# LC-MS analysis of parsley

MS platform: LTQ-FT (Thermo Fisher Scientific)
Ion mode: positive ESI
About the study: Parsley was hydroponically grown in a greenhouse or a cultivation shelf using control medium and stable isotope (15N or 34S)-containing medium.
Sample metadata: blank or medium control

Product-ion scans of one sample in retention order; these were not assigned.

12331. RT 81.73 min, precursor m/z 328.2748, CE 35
311.246: 0.04, 310.264: 1.00, 309.352: 0.18, 300.249: 0.04
299.178: 0.03, 250.235: 0.05, 228.063: 0.03, 227.281: 0.02
214.031: 0.03, 129.079: 0.02, 97.034: 0.03

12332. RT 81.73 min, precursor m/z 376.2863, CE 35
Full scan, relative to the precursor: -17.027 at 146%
367.044: 0.29, 364.667: 0.19, 359.284: 0.53, 358.426: 1.00
355.745: 0.14, 341.351: 0.60, 340.283: 0.19, 339.312: 0.23
335.039: 0.17, 332.749: 0.15, 331.303: 0.10, 327.381: 0.55
319.188: 0.14, 307.798: 0.13, 294.679: 0.17, 292.028: 0.15
287.108: 0.13, 177.011: 0.16

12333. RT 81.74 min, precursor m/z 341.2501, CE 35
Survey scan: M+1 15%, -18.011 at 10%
324.288: 1.00, 323.310: 0.91, 314.387: 0.12, 306.331: 0.02
305.311: 0.03, 301.111: 0.02, 247.236: 0.08, 217.237: 0.03
189.098: 0.03, 163.174: 0.03, 161.099: 0.04, 149.156: 0.04
146.960: 0.04, 136.035: 0.03, 135.058: 0.06, 121.007: 0.03
109.049: 0.03

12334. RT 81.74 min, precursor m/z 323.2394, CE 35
305.232: 1.00, 287.309: 0.10, 277.244: 0.10, 267.245: 0.11
265.062: 0.20, 263.226: 0.14, 245.245: 0.19, 238.922: 0.10
209.099: 0.10, 197.071: 0.12, 189.162: 0.09, 183.036: 0.27
169.107: 0.12, 163.072: 0.09, 135.104: 0.18, 121.089: 0.14
107.096: 0.10, 105.028: 0.09

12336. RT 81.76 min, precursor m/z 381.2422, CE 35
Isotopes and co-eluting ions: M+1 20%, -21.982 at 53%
363.311: 1.00, 323.225: 0.02

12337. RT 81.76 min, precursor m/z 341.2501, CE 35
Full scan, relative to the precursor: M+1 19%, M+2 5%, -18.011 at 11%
325.300: 1.00, 247.203: 0.02

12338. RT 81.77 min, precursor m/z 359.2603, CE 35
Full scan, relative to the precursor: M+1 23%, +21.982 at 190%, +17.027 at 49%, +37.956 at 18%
341.284: 1.00, 323.113: 0.06, 317.862: 0.02, 312.996: 0.04
265.289: 0.03, 251.302: 0.11, 247.296: 0.02, 211.073: 0.02

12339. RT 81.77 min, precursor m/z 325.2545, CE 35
307.216: 0.33, 289.199: 0.03, 279.298: 0.02, 269.155: 1.00
268.183: 0.30, 267.195: 0.02, 247.232: 0.07, 213.260: 0.03
195.216: 0.03, 185.051: 0.02, 171.092: 0.03, 157.090: 0.03
143.026: 0.02, 121.056: 0.03

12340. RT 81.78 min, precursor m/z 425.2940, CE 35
407.464: 1.00, 389.093: 0.14, 384.068: 0.11, 379.468: 0.13
369.433: 0.11, 367.411: 0.26, 365.408: 0.44, 363.415: 0.09
350.663: 0.14, 340.876: 0.10, 333.389: 0.12, 331.233: 0.09
295.186: 0.08, 270.321: 0.42, 253.262: 0.09, 250.921: 0.12
236.070: 0.11, 209.155: 0.09

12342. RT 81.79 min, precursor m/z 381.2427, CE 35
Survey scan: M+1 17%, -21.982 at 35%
363.402: 1.00, 323.172: 0.03, 321.207: 0.03

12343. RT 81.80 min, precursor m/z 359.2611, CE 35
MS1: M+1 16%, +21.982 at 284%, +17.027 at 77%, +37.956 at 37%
341.335: 1.00, 323.236: 0.11, 322.380: 0.03, 315.198: 0.02
296.369: 0.04, 265.263: 0.10, 251.158: 0.11, 247.197: 0.03
202.149: 0.03, 121.136: 0.02

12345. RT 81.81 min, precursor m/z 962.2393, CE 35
943.825: 1.00, 926.298: 0.55, 917.836: 0.40, 915.487: 0.38
909.122: 0.18, 900.495: 0.24, 898.721: 0.27, 885.391: 0.32
853.872: 0.25, 805.449: 0.38, 789.726: 0.40, 721.408: 0.19
651.681: 0.22, 571.205: 0.21, 540.510: 0.18, 476.177: 0.26
439.234: 0.18, 321.045: 0.22

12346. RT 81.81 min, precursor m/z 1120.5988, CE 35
1099.020: 0.89, 1097.382: 0.84, 1089.458: 0.37, 1076.658: 0.19
1074.398: 0.39, 1022.056: 0.35, 990.106: 0.84, 983.235: 0.62
915.159: 0.39, 913.978: 0.19, 900.734: 1.00, 897.612: 0.62
890.239: 0.35, 848.519: 0.39, 790.306: 0.18, 764.776: 0.69

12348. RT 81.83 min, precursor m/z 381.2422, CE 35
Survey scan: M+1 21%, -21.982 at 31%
363.270: 1.00, 323.330: 0.02

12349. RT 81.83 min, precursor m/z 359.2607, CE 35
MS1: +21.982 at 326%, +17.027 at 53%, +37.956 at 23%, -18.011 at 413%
350.869: 0.02, 341.334: 1.00, 323.359: 0.05, 317.909: 0.02
313.299: 0.02, 265.134: 0.07, 251.275: 0.12, 173.882: 0.04
133.079: 0.03

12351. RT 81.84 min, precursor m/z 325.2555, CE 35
307.272: 0.32, 289.187: 0.03, 279.306: 0.03, 269.193: 1.00
268.165: 0.25, 267.181: 0.04, 249.231: 0.02, 247.298: 0.12
213.117: 0.04, 211.073: 0.02, 183.141: 0.02, 171.016: 0.04
157.103: 0.02, 135.021: 0.04, 130.870: 0.03, 122.964: 0.03
109.069: 0.02, 95.120: 0.04

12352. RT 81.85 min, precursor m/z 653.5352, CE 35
635.692: 1.00, 634.943: 0.28, 629.550: 0.07, 618.347: 0.03
611.409: 0.03, 609.517: 0.08, 595.262: 0.07, 593.594: 0.05
592.630: 0.05, 566.212: 0.04, 469.370: 0.04, 455.751: 0.05
443.436: 0.06, 429.669: 0.03, 401.387: 0.05, 382.829: 0.03
378.180: 0.03, 291.030: 0.04

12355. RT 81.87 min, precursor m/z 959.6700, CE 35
942.629: 0.60, 941.120: 0.72, 932.288: 0.48, 930.291: 0.66
928.268: 0.42, 923.912: 0.79, 917.151: 0.44, 913.913: 0.47
913.033: 0.46, 897.642: 0.53, 877.353: 0.48, 857.400: 0.40
818.240: 0.56, 771.364: 0.73, 765.515: 0.54, 558.383: 0.61
478.223: 1.00, 387.177: 0.47

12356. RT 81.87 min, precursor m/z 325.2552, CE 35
307.219: 0.31, 269.229: 1.00, 268.133: 0.28, 267.321: 0.03
249.236: 0.02, 247.238: 0.09, 213.226: 0.03, 185.111: 0.02
171.119: 0.04, 142.991: 0.02, 109.053: 0.02

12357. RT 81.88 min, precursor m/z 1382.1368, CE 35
1235.467: 0.61, 1150.017: 1.00, 1014.866: 0.70, 1005.224: 0.79
691.883: 0.35

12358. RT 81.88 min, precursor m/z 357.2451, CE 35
347.985: 0.05, 339.379: 1.00, 325.165: 0.04, 321.273: 0.05
315.907: 0.08, 315.243: 0.04, 314.126: 0.03, 299.362: 0.02
263.303: 0.07, 245.281: 0.04, 197.107: 0.02, 157.112: 0.02

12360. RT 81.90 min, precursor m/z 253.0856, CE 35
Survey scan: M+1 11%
253.082: 0.47, 238.165: 0.15, 235.203: 0.23, 234.235: 0.04
225.062: 0.26, 217.200: 0.06, 212.129: 0.06, 197.233: 0.11
195.057: 0.04, 193.143: 0.07, 179.131: 0.03, 177.123: 0.04
165.086: 0.03, 152.017: 0.05, 151.015: 1.00, 128.993: 0.09
123.095: 0.07, 119.161: 0.05

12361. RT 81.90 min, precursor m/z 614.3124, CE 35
606.023: 0.23, 604.968: 0.23, 597.307: 0.56, 596.216: 0.52
595.374: 1.00, 593.489: 0.20, 590.070: 0.16, 573.125: 0.19
569.560: 0.27, 568.456: 0.23, 567.727: 0.44, 549.579: 0.15
533.457: 0.21, 458.563: 0.20, 415.499: 0.14, 385.174: 0.22
351.322: 0.15, 283.055: 0.15

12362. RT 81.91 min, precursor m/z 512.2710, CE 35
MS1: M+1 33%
503.978: 0.35, 495.340: 0.67, 494.556: 1.00, 488.275: 0.32
477.084: 0.52, 470.915: 0.33, 468.076: 0.27, 437.729: 0.27
431.256: 0.24, 424.422: 0.31, 407.691: 0.28, 395.397: 0.37
385.960: 0.73, 371.101: 0.48, 355.317: 0.26, 332.216: 0.30
275.094: 0.38, 260.983: 0.29

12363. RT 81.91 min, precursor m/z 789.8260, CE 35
772.076: 0.62, 771.194: 0.76, 767.123: 0.24, 766.503: 0.27
763.890: 0.42, 757.780: 0.48, 752.220: 0.15, 740.257: 0.18
733.504: 1.00, 728.020: 0.21, 726.965: 0.14, 716.957: 0.19
677.781: 0.19, 664.648: 0.13, 658.702: 0.18, 585.736: 0.14
498.449: 0.18, 387.184: 0.20

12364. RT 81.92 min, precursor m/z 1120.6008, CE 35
1103.269: 0.44, 1097.461: 1.00, 1067.392: 0.38, 1030.049: 0.17
997.702: 0.28, 986.611: 0.13, 912.044: 0.10, 799.784: 0.37
675.619: 0.16, 655.308: 0.50

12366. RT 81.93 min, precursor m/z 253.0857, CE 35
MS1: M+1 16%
238.150: 0.18, 235.159: 0.15, 234.291: 0.05, 232.131: 0.04
226.270: 0.05, 225.102: 0.14, 217.111: 0.04, 212.202: 0.04
197.200: 0.13, 195.121: 0.03, 192.891: 0.04, 182.054: 0.06
175.037: 0.04, 169.175: 0.04, 151.033: 1.00, 147.089: 0.04
128.948: 0.09, 99.044: 0.04

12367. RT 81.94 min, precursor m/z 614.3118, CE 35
597.413: 0.15, 595.823: 1.00, 581.754: 0.14, 571.523: 0.15
568.578: 0.37, 567.655: 0.59, 565.655: 0.18, 564.314: 0.22
530.758: 0.17, 527.706: 0.20, 526.417: 0.13, 453.462: 0.16
451.677: 0.18, 429.169: 0.24, 359.192: 0.18, 313.078: 0.19
293.280: 0.17, 281.272: 0.25

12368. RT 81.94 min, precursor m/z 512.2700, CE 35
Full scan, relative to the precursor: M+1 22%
503.187: 0.22, 495.379: 0.52, 494.357: 1.00, 493.420: 0.57
484.519: 0.91, 481.735: 0.22, 477.145: 0.60, 466.398: 0.40
461.048: 0.36, 452.542: 0.32, 451.923: 0.46, 411.474: 0.23
383.990: 0.21, 369.309: 0.19, 367.369: 0.36, 338.306: 0.32
324.087: 0.20, 257.183: 0.23

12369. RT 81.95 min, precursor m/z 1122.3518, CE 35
1090.416: 0.08, 991.275: 0.31, 990.120: 1.00, 891.291: 0.13
890.221: 0.45, 879.132: 0.12, 878.129: 0.18, 790.128: 0.13
779.106: 0.05, 778.037: 0.12, 766.148: 0.13, 758.046: 0.05
677.988: 0.05, 658.417: 0.07, 654.970: 0.06, 563.040: 0.05
555.357: 0.07, 321.232: 0.05

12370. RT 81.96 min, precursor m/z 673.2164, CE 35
656.453: 0.19, 655.314: 1.00, 654.443: 0.55, 636.388: 0.23
629.475: 0.23, 628.817: 0.16, 626.967: 0.39, 613.281: 0.32
600.834: 0.48, 598.281: 0.12, 582.353: 0.17, 568.350: 0.18
558.457: 0.17, 509.455: 0.15, 476.442: 0.21, 418.816: 0.60
357.099: 0.12, 352.165: 0.16

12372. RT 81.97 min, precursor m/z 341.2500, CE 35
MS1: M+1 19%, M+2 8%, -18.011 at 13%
323.258: 1.00, 305.201: 0.03, 299.172: 0.03, 247.303: 0.06
231.177: 0.02, 217.118: 0.03, 149.069: 0.02, 147.074: 0.02
135.014: 0.04, 121.066: 0.04, 109.021: 0.02

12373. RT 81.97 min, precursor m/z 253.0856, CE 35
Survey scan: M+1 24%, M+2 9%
253.085: 0.32, 238.070: 0.15, 235.231: 0.28, 234.244: 0.06
232.224: 0.03, 225.140: 0.15, 224.240: 0.06, 217.104: 0.08
212.099: 0.05, 211.075: 0.06, 197.134: 0.06, 195.107: 0.08
185.165: 0.05, 152.102: 0.04, 150.949: 1.00, 140.967: 0.04
128.996: 0.11, 122.987: 0.05

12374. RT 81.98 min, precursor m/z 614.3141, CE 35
597.537: 0.18, 596.410: 1.00, 595.473: 0.39, 569.445: 0.13
567.889: 0.16, 557.318: 0.15, 554.508: 0.24, 553.520: 0.20
551.370: 0.11, 541.404: 0.20, 528.901: 0.15, 524.528: 0.15
448.800: 0.13, 443.203: 0.19, 399.435: 0.26, 368.214: 0.11
359.333: 0.12, 276.221: 0.11

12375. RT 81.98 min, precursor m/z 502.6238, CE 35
494.445: 0.13, 493.442: 0.33, 485.378: 1.00, 484.333: 0.94
482.897: 0.18, 474.224: 0.25, 472.312: 0.18, 461.140: 0.19
457.235: 0.16, 456.386: 0.40, 443.733: 0.17, 442.429: 0.23
385.418: 0.34, 352.333: 0.14, 323.122: 0.17, 308.857: 0.18
303.052: 0.16, 281.128: 0.14

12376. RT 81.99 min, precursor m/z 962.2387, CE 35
945.324: 0.16, 943.607: 1.00, 924.049: 0.31, 916.780: 0.14
915.575: 0.53, 911.474: 0.48, 882.492: 0.32, 879.662: 0.33
855.974: 0.09, 797.594: 0.07, 760.958: 0.05, 744.346: 0.11
709.318: 0.29, 705.667: 0.47, 699.092: 0.17, 691.260: 0.16
581.622: 0.10, 360.387: 0.10

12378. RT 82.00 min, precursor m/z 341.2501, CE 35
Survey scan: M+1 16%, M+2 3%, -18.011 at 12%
323.308: 1.00, 305.280: 0.02, 247.286: 0.06, 245.133: 0.02
231.078: 0.02, 160.981: 0.02, 149.102: 0.04, 135.047: 0.05
120.966: 0.04, 109.031: 0.02

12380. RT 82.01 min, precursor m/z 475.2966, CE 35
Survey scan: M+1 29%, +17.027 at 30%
457.262: 0.06, 419.167: 1.00, 363.191: 0.40

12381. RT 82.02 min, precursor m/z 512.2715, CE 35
495.310: 0.67, 494.370: 1.00, 493.493: 0.67, 486.063: 0.28
480.487: 0.13, 475.785: 0.13, 470.826: 0.17, 454.519: 0.23
452.461: 0.26, 410.652: 0.15, 382.245: 0.16, 354.388: 0.16
347.052: 0.20, 340.315: 0.16, 324.332: 0.17, 321.333: 0.18
283.227: 0.14, 225.907: 0.13

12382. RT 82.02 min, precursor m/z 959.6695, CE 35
951.536: 0.45, 946.177: 0.50, 941.322: 1.00, 929.118: 0.25
924.035: 0.12, 916.181: 0.09, 915.209: 0.28, 913.688: 0.10
895.070: 0.21, 806.887: 0.10, 803.469: 0.09, 735.380: 0.10
733.725: 0.46, 691.776: 0.10, 517.469: 0.25, 452.421: 0.32
449.023: 0.08, 337.130: 0.43

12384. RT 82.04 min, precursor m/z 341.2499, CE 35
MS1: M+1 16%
323.294: 1.00, 247.262: 0.05, 231.240: 0.02, 161.142: 0.02
149.135: 0.03, 146.956: 0.02, 135.056: 0.04, 120.999: 0.04

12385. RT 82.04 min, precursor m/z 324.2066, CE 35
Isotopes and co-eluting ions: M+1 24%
268.182: 1.00, 212.187: 0.03

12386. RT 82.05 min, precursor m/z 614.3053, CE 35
596.112: 1.00, 587.808: 0.11, 585.301: 0.12, 581.810: 0.15
579.338: 0.13, 573.563: 0.13, 569.077: 0.17, 568.280: 0.16
567.560: 0.13, 555.866: 0.19, 551.065: 0.32, 515.405: 0.10
394.358: 0.14, 369.238: 0.12, 336.188: 0.10, 295.329: 0.12
265.226: 0.17, 237.131: 0.18

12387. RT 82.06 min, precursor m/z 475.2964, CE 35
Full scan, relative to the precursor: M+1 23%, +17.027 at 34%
457.349: 0.07, 419.132: 1.00, 363.237: 0.47

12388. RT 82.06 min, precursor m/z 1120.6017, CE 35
1102.469: 0.49, 1095.782: 1.00, 1093.704: 0.97, 1092.183: 0.33
1084.506: 0.81, 1078.163: 0.62, 1074.678: 0.69, 967.590: 0.26
863.595: 0.16, 817.983: 0.39, 779.087: 0.19, 756.141: 0.27
697.710: 0.37, 495.290: 0.16

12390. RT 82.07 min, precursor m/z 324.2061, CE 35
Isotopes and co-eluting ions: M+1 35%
268.159: 1.00, 212.096: 0.03

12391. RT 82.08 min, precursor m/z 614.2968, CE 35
605.636: 0.42, 597.440: 0.69, 596.469: 0.66, 595.572: 1.00
587.151: 0.25, 586.431: 0.41, 572.779: 0.22, 570.628: 0.32
569.020: 0.34, 568.018: 0.26, 554.592: 0.27, 553.556: 0.23
525.615: 0.25, 519.516: 0.23, 510.777: 0.29, 383.159: 0.23
361.015: 0.22, 325.193: 0.27

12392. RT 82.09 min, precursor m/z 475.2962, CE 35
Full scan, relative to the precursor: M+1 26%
457.240: 0.08, 419.159: 1.00, 363.184: 0.32

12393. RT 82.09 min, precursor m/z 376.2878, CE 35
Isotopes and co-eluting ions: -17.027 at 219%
367.411: 0.07, 359.867: 0.18, 359.230: 0.71, 358.292: 1.00
357.264: 0.11, 355.001: 0.23, 341.061: 0.80, 334.849: 0.31
333.694: 0.16, 332.343: 0.13, 330.238: 0.11, 327.345: 0.36
313.223: 0.11, 271.302: 0.09, 241.261: 0.07, 172.902: 0.08
134.998: 0.11, 109.022: 0.09

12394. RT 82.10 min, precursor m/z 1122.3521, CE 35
1113.251: 0.07, 1104.234: 0.19, 1099.124: 0.06, 1031.978: 0.05
991.185: 0.06, 990.171: 1.00, 973.840: 0.05, 927.133: 0.07
891.060: 0.12, 890.180: 0.82, 879.316: 0.12, 878.167: 0.56
778.254: 0.13, 765.817: 0.08, 709.087: 0.06, 675.846: 0.07
666.996: 0.09, 542.704: 0.04

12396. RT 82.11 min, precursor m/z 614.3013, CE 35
605.010: 0.42, 597.381: 0.63, 596.252: 0.79, 595.521: 1.00
578.409: 0.24, 573.147: 0.55, 571.166: 0.24, 567.623: 0.18
551.551: 0.14, 523.256: 0.17, 516.376: 0.23, 511.342: 0.29
502.518: 0.16, 492.439: 0.21, 411.249: 0.26, 389.673: 0.21
325.313: 0.15, 307.925: 0.18

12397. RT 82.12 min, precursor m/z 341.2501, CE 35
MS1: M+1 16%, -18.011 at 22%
325.277: 1.00, 314.365: 0.09, 307.265: 0.09, 247.245: 0.02
123.117: 0.02

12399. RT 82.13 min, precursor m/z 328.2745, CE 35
311.192: 0.04, 310.256: 1.00, 309.261: 0.19, 300.213: 0.04
299.365: 0.04, 292.218: 0.03, 282.156: 0.04, 250.148: 0.07
230.120: 0.02, 228.156: 0.05, 227.200: 0.02, 213.235: 0.03
156.147: 0.02, 155.042: 0.03, 143.004: 0.03, 129.076: 0.04
111.110: 0.02

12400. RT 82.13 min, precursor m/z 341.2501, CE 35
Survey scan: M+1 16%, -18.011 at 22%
324.298: 1.00, 323.268: 0.88, 305.245: 0.03, 300.958: 0.03
296.367: 0.03, 247.261: 0.08, 245.146: 0.02, 232.114: 0.02
231.172: 0.04, 217.247: 0.03, 203.072: 0.03, 175.153: 0.02
161.072: 0.03, 149.041: 0.02, 146.945: 0.03, 135.106: 0.05
120.960: 0.06, 109.064: 0.03

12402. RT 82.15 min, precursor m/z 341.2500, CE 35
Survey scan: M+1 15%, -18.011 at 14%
325.310: 1.00, 307.207: 0.08

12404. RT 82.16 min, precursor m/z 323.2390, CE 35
305.318: 1.00, 287.168: 0.22, 277.248: 0.16, 265.135: 0.24
247.128: 0.30, 241.266: 0.17, 239.101: 0.17, 205.117: 0.11
197.170: 0.17, 183.170: 0.20, 169.084: 0.11, 167.112: 0.11
149.122: 0.18, 135.099: 0.15, 121.082: 0.11, 118.971: 0.12
107.047: 0.12, 94.863: 0.11

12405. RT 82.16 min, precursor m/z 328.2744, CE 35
311.123: 0.03, 310.314: 1.00, 291.355: 0.02, 287.861: 0.02
282.078: 0.08, 268.156: 0.02, 250.186: 0.06, 249.198: 0.05
228.213: 0.05, 214.175: 0.05, 200.075: 0.02, 155.167: 0.03
144.151: 0.03, 143.057: 0.03, 131.031: 0.03, 128.965: 0.03
123.065: 0.02

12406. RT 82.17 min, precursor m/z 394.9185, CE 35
377.416: 1.00, 376.379: 0.31, 353.405: 0.06, 350.213: 0.04
348.346: 0.21, 341.338: 0.07, 337.385: 0.07, 336.329: 0.05
335.221: 0.13, 333.374: 0.05, 319.129: 0.11, 309.199: 0.04
301.276: 0.09, 295.214: 0.05, 266.898: 0.05, 251.268: 0.06
235.207: 0.08, 197.032: 0.04

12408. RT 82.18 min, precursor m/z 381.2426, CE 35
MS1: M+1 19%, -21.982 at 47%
372.697: 0.02, 363.415: 1.00, 362.684: 0.16

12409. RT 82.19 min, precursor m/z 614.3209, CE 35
611.328: 0.18, 599.460: 0.19, 596.401: 1.00, 595.440: 0.65
591.088: 0.32, 582.244: 0.15, 573.258: 0.22, 572.606: 0.23
568.482: 0.21, 567.816: 0.27, 562.567: 0.16, 551.528: 0.15
483.266: 0.15, 481.583: 0.14, 394.450: 0.19, 374.677: 0.15
368.206: 0.20, 307.948: 0.16
